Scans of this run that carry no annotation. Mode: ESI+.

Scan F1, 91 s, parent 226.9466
(96.0797,8),
(97.0001,6),
(98.0901,13),
(99.0728,9),
(102.0536,8),
(102.0910,6),
(108.9926,13),
(109.0737,9),
(121.0760,87),
(121.1071,6),
(122.0803,20),
(123.0943,8),
(135.0926,26),
(136.1006,6),
(139.0572,50),
(149.1090,5),
(150.0744,19),
(158.9641,100),
(159.0018,5),
(164.1081,6),
(169.0797,5),
(181.1043,4),
(186.1244,10),
(186.1857,4),
(212.1507,8),
(223.2314,8)

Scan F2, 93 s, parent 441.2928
(114.1007,4),
(158.9646,19),
(163.0338,2),
(165.0666,9),
(174.0185,2),
(175.0344,100),
(176.0358,4),
(183.0752,2),
(197.0910,5),
(198.0946,3),
(200.0677,3),
(209.1010,2),
(218.0801,4),
(224.0355,3),
(226.9537,4),
(230.0780,3),
(235.0562,2),
(236.0342,4),
(243.0190,3),
(244.0672,3),
(257.1139,9),
(267.9162,3),
(278.0645,2),
(290.0876,2),
(291.0952,3),
(304.1223,2),
(304.1681,2),
(311.0091,2),
(315.1550,7),
(316.0228,3),
(327.0837,3),
(361.1488,2),
(379.0332,3),
(421.1746,3),
(439.1833,6),
(441.2967,67)

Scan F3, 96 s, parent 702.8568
(164.9170,1),
(175.0341,100),
(176.0381,6),
(177.0388,2),
(215.0290,1),
(215.9707,2),
(226.9499,1),
(249.0607,5),
(254.0787,2),
(311.0074,1),
(327.0793,10),
(328.0834,5),
(390.1340,1),
(395.0664,5),
(396.0710,1),
(397.0700,2),
(412.0942,1),
(415.2439,1),
(417.0788,1),
(474.1157,1),
(475.0662,1),
(479.0186,1),
(479.1237,18),
(480.1280,5),
(480.1619,1),
(481.1317,2),
(483.1270,1),
(485.0398,1),
(486.1527,1),
(501.1032,1),
(551.0508,1),
(554.1531,2),
(555.2228,1),
(626.1450,1),
(631.1642,2)

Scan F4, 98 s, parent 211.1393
(95.0597,4),
(105.0691,1),
(109.0749,2),
(121.0753,10),
(122.0831,6),
(123.0908,8),
(129.0686,1),
(132.0798,2),
(133.0644,2),
(135.0911,8),
(136.0987,43),
(137.1024,4),
(150.0917,2),
(151.1225,100),
(152.1260,12),
(164.0944,1),
(165.1387,4),
(181.0975,1),
(193.1335,12),
(194.1366,2)

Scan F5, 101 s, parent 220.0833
(95.0175,5),
(95.0490,5),
(95.0634,5),
(101.0042,9),
(102.9302,5),
(103.0526,6),
(106.0637,3),
(108.0845,4),
(109.0748,7),
(110.0492,4),
(118.0625,4),
(119.0600,7),
(120.0814,9),
(124.0467,4),
(125.0555,4),
(130.0641,7),
(134.0587,3),
(135.0918,4),
(136.0444,6),
(136.0757,4),
(138.0355,3),
(147.0913,13),
(158.0604,6),
(159.0912,4),
(165.0677,7),
(172.0848,4),
(175.0933,4),
(177.1046,6),
(186.0542,4),
(189.0690,10),
(190.0171,5),
(190.0782,10),
(191.0854,100),
(191.1120,4),
(192.0917,32),
(193.0965,5)

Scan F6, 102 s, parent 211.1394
(95.0592,4),
(105.0691,2),
(109.0751,2),
(121.0752,8),
(122.0824,4),
(123.0908,6),
(129.0692,2),
(132.0799,2),
(133.0640,3),
(135.0911,6),
(136.0989,35),
(137.1021,3),
(150.0909,2),
(151.1225,100),
(152.1258,10),
(165.1382,4),
(181.0966,1),
(193.1335,15),
(194.1365,2)

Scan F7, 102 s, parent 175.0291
(95.0473,9),
(95.0596,34),
(96.0610,13),
(96.0826,12),
(96.9360,9),
(100.0787,10),
(101.0022,80),
(101.0405,9),
(101.0624,12),
(102.0058,16),
(103.0538,12),
(103.9232,9),
(104.0499,14),
(108.0660,9),
(109.0749,23),
(110.0822,90),
(111.0893,14),
(111.9936,12),
(113.0777,15),
(118.0635,16),
(121.0629,11),
(122.0836,12),
(123.0904,100),
(128.0621,16),
(129.0688,20),
(129.0977,16),
(130.0643,25),
(131.0433,14),
(133.0768,16),
(134.1241,9),
(135.0879,10),
(157.0763,12),
(161.1022,9),
(165.0975,11),
(167.0917,9),
(171.0942,18)

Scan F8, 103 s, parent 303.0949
(102.9291,100),
(105.0446,19),
(105.0696,50),
(110.0699,66),
(116.0685,27),
(120.9411,39),
(121.0902,26),
(126.0908,20),
(127.0497,19),
(130.9365,56),
(130.9603,30),
(134.9564,70),
(136.0618,17),
(136.0938,21),
(139.0858,19),
(143.9971,20),
(145.0611,23),
(151.0870,51),
(166.0594,20),
(169.0068,25),
(169.0580,17),
(175.0338,51),
(176.0364,20),
(176.9652,67),
(177.0657,26),
(182.0740,28),
(192.9626,22),
(195.0767,20),
(205.0835,24),
(206.1013,23),
(213.0688,19),
(214.0859,20),
(220.0871,27),
(221.0675,18),
(221.0896,22),
(303.0974,27)

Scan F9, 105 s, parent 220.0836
(95.0493,10),
(98.0575,4),
(101.0024,4),
(103.0550,5),
(105.0688,10),
(107.0482,4),
(113.0062,4),
(115.0528,6),
(118.0322,6),
(118.0662,5),
(119.0507,14),
(120.0812,8),
(123.0438,4),
(128.0519,6),
(129.0446,3),
(129.1011,4),
(130.0634,6),
(131.0592,5),
(135.0904,5),
(136.0748,29),
(146.0368,4),
(146.0827,8),
(147.0928,9),
(151.0842,5),
(152.0656,4),
(161.1069,5),
(165.0705,19),
(166.0744,4),
(174.0585,12),
(177.1019,14),
(189.0694,21),
(190.0755,18),
(191.0856,100),
(192.0923,30),
(193.0949,5),
(206.1177,4)

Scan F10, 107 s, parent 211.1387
(95.0591,4),
(105.0686,2),
(107.0477,1),
(109.0749,2),
(115.0525,1),
(121.0752,8),
(122.0829,4),
(123.0905,7),
(129.0691,1),
(131.0489,1),
(132.0795,4),
(133.0641,4),
(135.0914,7),
(136.0990,33),
(137.1026,3),
(150.0909,3),
(151.1224,100),
(152.1261,10),
(163.0862,2),
(165.1382,3),
(182.1038,1),
(193.1336,15),
(194.1381,2)

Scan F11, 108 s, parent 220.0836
(95.0485,7),
(101.0022,3),
(102.9282,4),
(103.0525,4),
(106.0636,5),
(107.0493,5),
(110.0661,3),
(113.0690,3),
(114.0534,4),
(116.0696,3),
(118.0657,3),
(119.0482,6),
(120.0815,6),
(123.0420,14),
(128.0523,3),
(130.0636,3),
(131.0490,8),
(132.0811,4),
(135.0446,3),
(136.0745,32),
(146.0924,2),
(147.0906,7),
(152.0653,3),
(152.0858,3),
(158.0613,4),
(162.0991,3),
(163.1237,3),
(165.0690,8),
(175.1232,3),
(177.1013,10),
(189.0698,14),
(190.0757,6),
(191.0858,100),
(192.0914,32),
(193.0967,5),
(202.0791,3)

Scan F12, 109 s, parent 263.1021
(95.0472,14),
(95.9718,8),
(97.9677,100),
(98.0591,13),
(100.0182,7),
(102.0530,33),
(113.9622,9),
(115.0562,10),
(118.0667,10),
(119.0584,7),
(120.0793,14),
(123.9855,7),
(124.0390,7),
(126.0547,8),
(128.0729,14),
(130.0648,13),
(140.9985,32),
(146.0258,8),
(150.0212,8),
(152.0143,24),
(156.0812,7),
(174.0706,7),
(182.0780,16),
(190.0782,7),
(191.0863,72),
(192.0918,67),
(193.0963,8),
(202.0779,23),
(203.0849,17),
(204.0909,7),
(205.1000,8),
(207.1116,8),
(219.0789,15),
(220.0875,41),
(221.0932,10),
(261.1315,37)

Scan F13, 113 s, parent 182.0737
(95.0590,43),
(96.0666,33),
(96.0779,21),
(97.9664,24),
(101.0013,100),
(103.0524,20),
(106.0636,18),
(107.0578,36),
(108.0793,34),
(109.0753,18),
(111.0542,23),
(115.0527,32),
(116.9712,18),
(117.0407,16),
(118.0656,21),
(120.0765,20),
(121.0743,41),
(122.0826,44),
(123.0655,16),
(123.0929,20),
(124.0735,20),
(133.0761,68),
(134.0594,20),
(134.0820,63),
(134.0966,22),
(135.0936,52),
(136.0768,18),
(140.0131,17),
(147.0900,18),
(151.0840,21),
(152.0974,26),
(153.0693,18),
(163.0860,27),
(163.1219,31),
(165.1000,22),
(165.1369,27)

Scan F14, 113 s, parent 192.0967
(95.0593,6),
(98.0587,23),
(104.0518,13),
(105.0434,4),
(105.0680,17),
(107.0477,6),
(108.0663,4),
(115.0521,5),
(116.0491,43),
(117.0536,6),
(121.0785,4),
(123.0907,8),
(124.1128,5),
(128.0609,6),
(129.0705,9),
(130.0668,10),
(131.0667,5),
(132.0806,28),
(133.0331,7),
(135.0896,5),
(136.0983,10),
(144.0440,100),
(144.0657,5),
(144.0807,5),
(145.0482,6),
(145.0730,5),
(150.0911,4),
(151.1223,23),
(152.0594,4),
(152.1244,5),
(154.0728,5),
(162.0559,25),
(163.0597,4),
(163.0866,4),
(174.0910,5),
(189.0707,6)

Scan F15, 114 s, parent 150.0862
(102.0441,11),
(103.0521,100),
(103.9230,7),
(105.0676,25),
(107.0485,11),
(107.0624,16),
(108.0668,11),
(109.0388,9),
(110.9732,12),
(115.0537,28),
(116.0208,6),
(117.0565,27),
(118.0664,12),
(119.0345,7),
(120.0799,42),
(121.0365,9),
(121.0759,46),
(122.0877,21),
(123.0903,40),
(124.0991,19),
(127.9914,14),
(128.0240,7),
(128.0641,17),
(131.0306,9),
(131.0644,20),
(132.0694,8),
(133.0650,31),
(134.0987,11),
(135.0900,41),
(136.0177,16),
(136.0971,37),
(137.1068,13)

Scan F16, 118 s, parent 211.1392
(95.0593,4),
(109.0751,1),
(121.0754,9),
(122.0829,6),
(123.0909,7),
(133.0645,1),
(135.0913,7),
(136.0990,38),
(137.1028,3),
(151.1226,100),
(152.1260,10),
(163.0863,1),
(165.1388,3),
(181.0977,1),
(193.1337,15),
(194.1361,2)

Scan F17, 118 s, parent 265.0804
(97.9673,89),
(100.0196,18),
(100.0383,14),
(101.0426,10),
(102.0355,20),
(102.0535,100),
(103.0542,10),
(108.0793,10),
(111.9840,13),
(113.9636,10),
(115.0543,20),
(117.0550,7),
(122.0952,8),
(130.9773,7),
(131.0476,8),
(134.0269,12),
(134.9557,20),
(136.0768,9),
(140.9984,21),
(142.0626,8),
(144.0447,12),
(144.0811,7),
(146.0264,60),
(146.0847,7),
(147.0300,10),
(151.0858,8),
(152.0167,16),
(158.0611,8),
(179.1162,8),
(190.0503,7),
(191.0860,62),
(192.0928,51),
(202.0794,19),
(203.0860,13),
(220.0891,23),
(221.0899,11)

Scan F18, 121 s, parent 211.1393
(95.0593,3),
(109.0748,1),
(121.0753,9),
(122.0827,5),
(123.0908,7),
(135.0911,7),
(136.0989,38),
(137.1022,3),
(151.1225,100),
(152.1259,10),
(165.1387,3),
(181.0974,1),
(193.1336,15),
(194.1368,2)

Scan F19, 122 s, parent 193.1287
(95.0464,4),
(95.0606,4),
(98.0565,5),
(103.0538,2),
(105.0698,3),
(107.0491,4),
(108.0680,7),
(115.0532,4),
(116.0488,61),
(119.0604,3),
(120.0782,4),
(121.0756,13),
(122.0820,10),
(123.0899,16),
(124.1109,9),
(128.0492,3),
(130.0649,5),
(135.0420,5),
(135.0922,6),
(136.0990,24),
(137.1020,4),
(144.0441,100),
(145.0467,8),
(150.0893,3),
(151.1228,49),
(152.1277,5),
(153.0629,3),
(154.0740,13),
(162.0543,39),
(163.0587,3),
(163.0855,3),
(167.1193,3),
(189.0688,5),
(191.0847,32),
(191.1541,3),
(193.1316,3)

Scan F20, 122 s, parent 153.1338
(95.0593,1),
(96.0445,1),
(96.0677,2),
(97.0733,10),
(107.0595,1),
(109.0757,2),
(121.0751,4),
(123.0911,100),
(124.0980,22),
(125.0678,1),
(125.1009,3),
(133.0754,1),
(135.0912,2),
(136.0981,4)

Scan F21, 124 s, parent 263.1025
(97.9675,100),
(99.0419,5),
(102.0361,6),
(105.0326,5),
(107.0474,6),
(110.0588,10),
(111.9849,9),
(113.9622,13),
(115.0532,6),
(117.0538,6),
(120.0551,7),
(120.0808,5),
(126.0534,6),
(129.0689,7),
(132.0449,6),
(134.9564,15),
(136.0752,9),
(140.9992,25),
(142.0613,6),
(150.9527,6),
(152.0148,26),
(156.0791,5),
(159.0139,5),
(162.0536,5),
(162.1150,6),
(166.0441,6),
(168.1020,6),
(170.0604,8),
(182.0737,5),
(184.0765,7),
(191.0853,56),
(192.0933,43),
(193.0968,9),
(202.0783,17),
(203.0863,7),
(220.0884,27)

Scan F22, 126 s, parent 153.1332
(95.0598,2),
(96.9872,1),
(97.0749,8),
(101.0440,1),
(103.0554,1),
(107.0520,1),
(108.0139,1),
(109.0755,3),
(116.9745,1),
(121.0761,2),
(123.0910,100),
(124.0974,32),
(125.1062,2),
(135.0911,2),
(138.1173,1),
(139.1271,1),
(143.9916,1)

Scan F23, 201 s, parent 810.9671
(96.0432,3),
(100.0739,2),
(110.0595,5),
(111.0434,3),
(126.0541,21),
(127.0583,2),
(128.0702,26),
(129.0740,2),
(138.0547,49),
(139.0576,5),
(144.0641,1),
(146.0813,7),
(168.0652,19),
(170.0812,68),
(171.0838,6),
(182.0442,2),
(186.0757,6),
(188.0917,100),
(189.0947,11),
(190.0963,2),
(200.0556,5),
(204.0863,14),
(206.1010,2),
(218.0663,25),
(219.0684,1),
(236.0771,5),
(387.1407,2),
(391.1707,2),
(405.1503,9),
(406.1526,2),
(421.1447,16),
(422.1478,3),
(423.1588,6),
(590.2219,1),
(608.2282,18),
(609.2307,4)

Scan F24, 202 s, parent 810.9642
(110.0589,1),
(111.0431,1),
(126.0540,6),
(128.0697,8),
(138.0546,24),
(139.0580,1),
(146.0803,3),
(168.0658,16),
(169.0690,1),
(170.0811,38),
(171.0844,4),
(186.0755,4),
(188.0917,100),
(189.0949,10),
(190.0958,1),
(200.0563,1),
(204.0867,12),
(205.0908,1),
(206.1025,2),
(218.0655,14),
(219.0683,1),
(236.0764,4),
(387.1403,2),
(391.1698,1),
(405.1503,10),
(406.1540,3),
(421.1449,19),
(422.1469,3),
(423.1595,7),
(424.1606,2),
(514.6874,1),
(608.2292,36),
(608.7305,2),
(609.2320,10),
(610.2335,2),
(810.9727,4)

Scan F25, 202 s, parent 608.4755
(96.0437,8),
(98.0597,4),
(102.0538,1),
(110.0593,6),
(111.0437,10),
(111.0611,1),
(112.0401,2),
(126.0543,27),
(127.0585,2),
(128.0698,39),
(129.0721,4),
(138.0543,100),
(139.0570,8),
(144.0642,2),
(146.0803,16),
(152.0689,1),
(158.0467,1),
(168.0653,17),
(169.0688,2),
(170.0810,78),
(171.0844,4),
(182.0459,3),
(186.0759,6),
(188.0915,85),
(189.0950,8),
(200.0546,8),
(204.0868,13),
(206.1011,3),
(218.0658,17),
(219.0721,2),
(236.0754,3),
(387.1388,3),
(405.1491,7),
(406.1525,2),
(421.1451,7),
(423.1570,2)

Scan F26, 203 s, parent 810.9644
(110.0591,1),
(126.0542,5),
(128.0698,8),
(138.0545,25),
(139.0578,2),
(146.0802,2),
(168.0658,19),
(169.0682,1),
(170.0813,37),
(171.0843,5),
(186.0763,3),
(188.0916,100),
(189.0949,10),
(190.0962,1),
(200.0555,1),
(204.0868,15),
(206.1023,1),
(218.0659,14),
(236.0763,5),
(387.1395,3),
(391.1712,2),
(403.1373,1),
(405.1506,11),
(406.1555,3),
(421.1452,19),
(422.1475,4),
(423.1595,8),
(424.1649,1),
(514.6867,1),
(608.2289,36),
(608.7325,2),
(609.2320,11),
(610.2365,3),
(810.9705,6)

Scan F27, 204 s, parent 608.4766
(96.0422,2),
(110.0582,2),
(111.0426,2),
(126.0544,15),
(128.0699,17),
(138.0545,61),
(139.0587,4),
(144.0649,1),
(146.0802,4),
(168.0655,33),
(169.0687,5),
(170.0812,51),
(171.0831,8),
(186.0755,5),
(188.0917,100),
(189.0950,11),
(190.0979,1),
(200.0556,3),
(204.0862,12),
(206.1019,2),
(218.0658,19),
(219.0711,2),
(236.0755,6),
(305.1208,2),
(387.1366,2),
(391.1705,2),
(398.1609,2),
(405.1504,11),
(406.1517,3),
(421.1447,21),
(422.1483,5),
(423.1608,7),
(424.1611,2),
(468.1870,2),
(540.8707,1),
(608.4815,10)

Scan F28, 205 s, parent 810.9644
(110.0593,2),
(126.0545,6),
(128.0701,8),
(138.0545,26),
(139.0576,2),
(146.0806,2),
(168.0656,19),
(169.0687,2),
(170.0813,40),
(171.0846,3),
(186.0768,3),
(188.0917,100),
(189.0951,9),
(190.0969,1),
(200.0553,2),
(204.0865,12),
(205.0894,1),
(206.1023,2),
(218.0658,15),
(219.0688,1),
(236.0762,4),
(387.1403,2),
(391.1708,2),
(405.1500,12),
(406.1557,2),
(421.1454,22),
(422.1486,4),
(423.1597,8),
(424.1642,2),
(514.6874,1),
(608.2289,39),
(608.7296,2),
(609.2318,11),
(610.2349,2),
(795.3100,1),
(810.9707,5)

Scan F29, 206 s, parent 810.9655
(96.0430,1),
(110.0592,1),
(126.0542,7),
(128.0697,7),
(138.0544,25),
(139.0576,2),
(144.0653,1),
(146.0810,3),
(168.0655,18),
(169.0681,2),
(170.0811,41),
(171.0843,4),
(186.0759,4),
(188.0916,100),
(189.0952,9),
(190.0973,1),
(200.0551,2),
(204.0867,13),
(205.0896,1),
(206.1023,2),
(218.0659,14),
(219.0694,2),
(236.0766,5),
(387.1393,3),
(391.1707,2),
(405.1503,11),
(406.1542,3),
(421.1451,23),
(422.1469,4),
(423.1599,8),
(424.1629,2),
(608.2285,41),
(608.7302,3),
(609.2314,12),
(610.2350,3),
(810.9704,7)

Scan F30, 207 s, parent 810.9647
(110.0591,1),
(126.0547,6),
(128.0697,8),
(138.0546,25),
(139.0573,2),
(144.0645,1),
(146.0804,3),
(168.0657,17),
(169.0687,1),
(170.0812,39),
(171.0847,3),
(186.0760,4),
(188.0915,100),
(189.0949,8),
(200.0556,2),
(204.0864,12),
(205.0897,1),
(206.1012,2),
(218.0661,12),
(219.0694,1),
(236.0763,4),
(387.1398,3),
(391.1706,2),
(405.1505,11),
(406.1539,3),
(421.1450,21),
(422.1489,4),
(423.1603,9),
(424.1634,2),
(514.6881,1),
(608.2287,41),
(608.7323,3),
(609.2321,11),
(610.2337,2),
(795.3101,1),
(810.9700,8)

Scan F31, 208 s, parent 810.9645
(110.0587,1),
(126.0543,7),
(128.0697,8),
(138.0545,24),
(139.0576,2),
(146.0804,2),
(168.0656,20),
(169.0690,2),
(170.0811,40),
(171.0845,3),
(186.0758,4),
(188.0916,100),
(189.0949,8),
(190.0967,1),
(200.0556,1),
(204.0869,13),
(205.0897,1),
(206.1013,2),
(218.0659,15),
(219.0700,1),
(236.0764,4),
(387.1400,3),
(391.1700,2),
(405.1509,11),
(406.1544,2),
(421.1454,21),
(422.1486,4),
(423.1595,9),
(424.1630,2),
(514.6893,1),
(608.2292,45),
(608.7323,3),
(609.2322,12),
(610.2356,2),
(626.2397,1),
(810.9700,7)

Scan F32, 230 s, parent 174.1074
(96.0608,4),
(97.9936,5),
(100.9432,4),
(101.0018,10),
(101.0592,7),
(103.0398,5),
(104.0506,4),
(105.0319,5),
(110.0681,4),
(115.0533,4),
(115.0753,5),
(116.0081,4),
(116.0557,7),
(117.0094,5),
(117.0550,4),
(120.0374,4),
(121.0743,5),
(122.0280,4),
(124.0725,4),
(128.0614,18),
(128.1059,100),
(129.0697,10),
(129.1100,13),
(129.1250,4),
(130.0663,19),
(131.1163,5),
(132.1020,89),
(133.0736,5),
(133.1084,8),
(134.9794,5),
(135.0901,4),
(137.1054,5),
(140.0078,4),
(141.0373,4),
(149.1049,5),
(152.0821,6)

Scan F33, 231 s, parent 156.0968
(95.0450,4),
(95.0590,6),
(95.9821,4),
(96.0415,7),
(97.0671,4),
(97.9667,5),
(99.9572,4),
(100.0959,4),
(101.0119,10),
(102.0450,11),
(102.9544,5),
(102.9683,4),
(103.0527,100),
(105.0432,18),
(106.9925,4),
(110.0171,7),
(112.0765,6),
(113.0708,5),
(113.9654,9),
(115.0531,14),
(117.0567,6),
(118.0641,7),
(121.0745,7),
(122.0284,6),
(124.0040,5),
(128.0608,6),
(128.1079,4),
(131.0482,10),
(132.0792,10),
(138.0811,7),
(138.1138,6),
(143.0719,44),
(144.0774,7),
(152.1042,6),
(153.0677,6),
(154.0883,5)

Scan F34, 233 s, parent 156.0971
(95.0151,2),
(95.0475,10),
(100.9399,4),
(100.9899,3),
(101.0345,4),
(102.0456,13),
(103.0533,100),
(104.0573,9),
(105.0300,3),
(105.0435,16),
(107.0485,2),
(107.0750,2),
(108.0684,2),
(109.0707,2),
(110.0176,3),
(110.0474,3),
(111.0630,2),
(112.0562,3),
(113.0599,2),
(113.9609,3),
(114.9738,2),
(115.0534,4),
(116.0610,2),
(116.9746,5),
(117.0578,7),
(119.0604,3),
(123.0419,2),
(127.0868,4),
(128.0467,2),
(128.0618,3),
(130.0621,6),
(131.0482,14),
(132.0783,3),
(137.9844,2),
(143.0720,11),
(143.0872,3)

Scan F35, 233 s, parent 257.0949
(95.0597,11),
(96.0792,23),
(97.9892,13),
(100.1116,22),
(102.0132,24),
(103.0538,15),
(106.0645,15),
(109.0745,11),
(114.0540,11),
(114.0908,16),
(121.0756,21),
(128.1060,100),
(129.1092,54),
(130.0652,12),
(132.1009,59),
(133.1045,31),
(135.0906,81),
(136.0945,24),
(147.0924,22),
(148.0959,12),
(149.1065,33),
(151.0855,22),
(156.1021,15),
(161.1071,21),
(162.1146,11),
(173.1066,12),
(174.1125,12),
(175.0866,25),
(189.1030,20),
(193.0963,35),
(194.1071,11),
(207.1129,19),
(208.1207,13),
(235.1068,29),
(253.1182,79),
(254.1234,13)

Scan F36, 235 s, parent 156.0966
(95.0353,4),
(95.0736,4),
(96.0799,3),
(100.9427,5),
(100.9950,4),
(102.0451,7),
(103.0528,100),
(104.0579,5),
(105.0321,11),
(105.0429,16),
(106.9920,7),
(111.0525,4),
(111.0895,3),
(112.1109,4),
(113.9640,6),
(115.0567,6),
(116.9770,3),
(117.0569,10),
(118.0350,8),
(118.0521,6),
(119.0318,4),
(123.0932,6),
(124.0060,3),
(127.9770,4),
(128.0631,6),
(128.1071,8),
(130.0655,5),
(131.0223,3),
(131.0467,5),
(132.0511,3),
(137.1058,4),
(140.0374,4),
(142.0886,3),
(143.0682,4),
(154.0245,5),
(154.1001,4)

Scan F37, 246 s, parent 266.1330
(96.0434,3),
(103.0534,6),
(105.0691,2),
(108.0432,3),
(118.0658,3),
(120.0801,5),
(124.0386,11),
(131.0484,7),
(132.0804,3),
(135.0909,7),
(136.0754,5),
(137.0714,2),
(137.1073,8),
(138.0903,3),
(146.0600,4),
(147.0927,5),
(148.0747,3),
(151.0858,5),
(160.0758,10),
(161.1057,2),
(163.0857,2),
(164.0939,3),
(165.1022,20),
(174.0549,3),
(175.0868,68),
(176.0896,6),
(177.1028,9),
(191.0849,5),
(192.0659,14),
(192.0917,6),
(193.0971,33),
(194.1003,4),
(203.0824,11),
(221.0920,100),
(222.0962,13),
(223.0909,5)

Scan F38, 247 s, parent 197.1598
(96.0789,7),
(98.0594,10),
(100.0758,7),
(103.0536,4),
(107.0115,3),
(107.0587,9),
(108.0698,4),
(111.0546,40),
(111.0909,6),
(112.0619,45),
(113.0648,3),
(114.0902,4),
(116.1055,10),
(118.9263,3),
(120.0811,5),
(121.0748,11),
(122.0816,10),
(123.0913,10),
(124.1118,7),
(135.0427,6),
(135.0911,4),
(137.0709,5),
(138.0782,4),
(139.0864,16),
(141.1017,100),
(142.1054,8),
(149.1072,32),
(150.1107,3),
(153.1014,7),
(154.0740,7),
(156.1014,3),
(167.1186,21),
(168.1245,20),
(169.1322,5),
(169.1694,10),
(182.1430,4)

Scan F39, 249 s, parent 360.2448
(96.0428,3),
(97.0627,4),
(101.1050,4),
(116.0695,5),
(120.0803,5),
(122.0594,3),
(129.1016,29),
(130.0473,2),
(130.0857,63),
(131.0877,6),
(136.0620,4),
(139.0846,6),
(147.1126,78),
(148.0596,3),
(148.1156,6),
(151.0860,3),
(159.0126,5),
(163.0873,4),
(168.1385,14),
(175.0849,3),
(177.1017,22),
(178.1042,4),
(186.1487,100),
(187.1521,14),
(192.0943,4),
(203.0835,3),
(205.0993,6),
(214.1444,13),
(220.0879,15),
(221.0914,4),
(223.1074,17),
(224.1110,3),
(235.1119,3),
(237.0251,3),
(246.1830,5),
(360.2498,16)

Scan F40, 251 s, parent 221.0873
(97.9910,7),
(100.1134,6),
(103.0045,10),
(103.0531,11),
(105.0433,10),
(105.0678,7),
(108.0436,6),
(115.0545,12),
(117.0563,6),
(118.0658,7),
(120.0812,12),
(121.0755,6),
(124.0395,14),
(130.0640,7),
(136.0751,6),
(137.1062,8),
(147.0921,11),
(148.0811,10),
(152.0677,7),
(157.0747,9),
(160.0771,9),
(165.0706,9),
(165.1025,21),
(175.0867,63),
(176.0909,10),
(177.0212,7),
(177.1020,21),
(179.1094,6),
(189.0706,8),
(190.0780,15),
(191.0856,100),
(192.0651,7),
(192.0925,41),
(193.0965,32),
(203.0832,16),
(207.2155,6)

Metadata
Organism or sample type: Photorhabdus or Xenorhabdus
Acquired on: impact
Preparation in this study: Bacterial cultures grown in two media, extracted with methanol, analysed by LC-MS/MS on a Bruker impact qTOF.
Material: bacterial culture extract
Method: Bruker impact qTOF LC-MS/MS
Extract: methanol
Data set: PhotoXeno Thai screen
Tags: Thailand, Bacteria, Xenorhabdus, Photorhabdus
